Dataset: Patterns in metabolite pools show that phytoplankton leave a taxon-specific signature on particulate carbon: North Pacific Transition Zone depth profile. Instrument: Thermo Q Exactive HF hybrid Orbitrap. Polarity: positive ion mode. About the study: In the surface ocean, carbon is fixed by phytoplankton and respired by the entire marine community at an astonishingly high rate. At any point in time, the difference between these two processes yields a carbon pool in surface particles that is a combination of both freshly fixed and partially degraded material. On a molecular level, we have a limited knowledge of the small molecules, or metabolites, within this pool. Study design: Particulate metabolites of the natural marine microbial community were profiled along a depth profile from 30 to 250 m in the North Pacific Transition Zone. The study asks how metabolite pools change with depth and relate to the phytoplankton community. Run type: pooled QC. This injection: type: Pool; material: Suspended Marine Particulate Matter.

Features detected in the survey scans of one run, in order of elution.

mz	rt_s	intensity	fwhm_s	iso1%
182.060	837	4.4e4	80	-
153.066	837	2.6e4	32	-
159.044	838	5.6e4	82	-
286.860	838	3.2e4	77	-
222.964	838	2.6e4	19	-
130.098	839	3.9e4	67	-
142.948	840	5.5e4	112	-
139.988	840	3.1e4	76	-
461.130	840	2.9e4	44	-
186.160	841	5.5e4	72	-
164.930	841	5.0e4	56	-
413.965	841	3.2e4	61	-
121.076	841	4.5e4	157	-
286.990	841	3.1e4	5	-
155.107	841	2.6e4	48	-
314.018	842	4.3e4	78	-
211.952	842	3.6e4	77	-
181.048	844	3.3e4	140	-
186.912	847	2.9e4	81	-
186.944	847	2.5e4	29	-
200.983	848	4.6e4	19	-
141.034	848	2.6e4	54	-
212.033	851	1.4e5	72	-
181.026	851	7.7e4	61	-
144.928	852	1.3e5	71	-
205.972	853	5.3e4	63	-
162.009	853	3.7e4	44	-
362.023	853	3.2e4	47	-
230.917	853	3.1e4	71	-
176.139	853	3.0e4	31	-
356.006	854	1.2e5	54	-
252.025	855	3.7e4	51	-
340.041	855	3.5e4	56	-
367.094	856	1.7e5	35	-
139.999	857	5.1e4	62	-
157.042	857	3.6e4	20	-
291.069	858	1.6e5	80	-
164.067	858	7.2e4	170	-
123.041	858	5.9e4	137	-
145.076	858	2.7e4	182	-
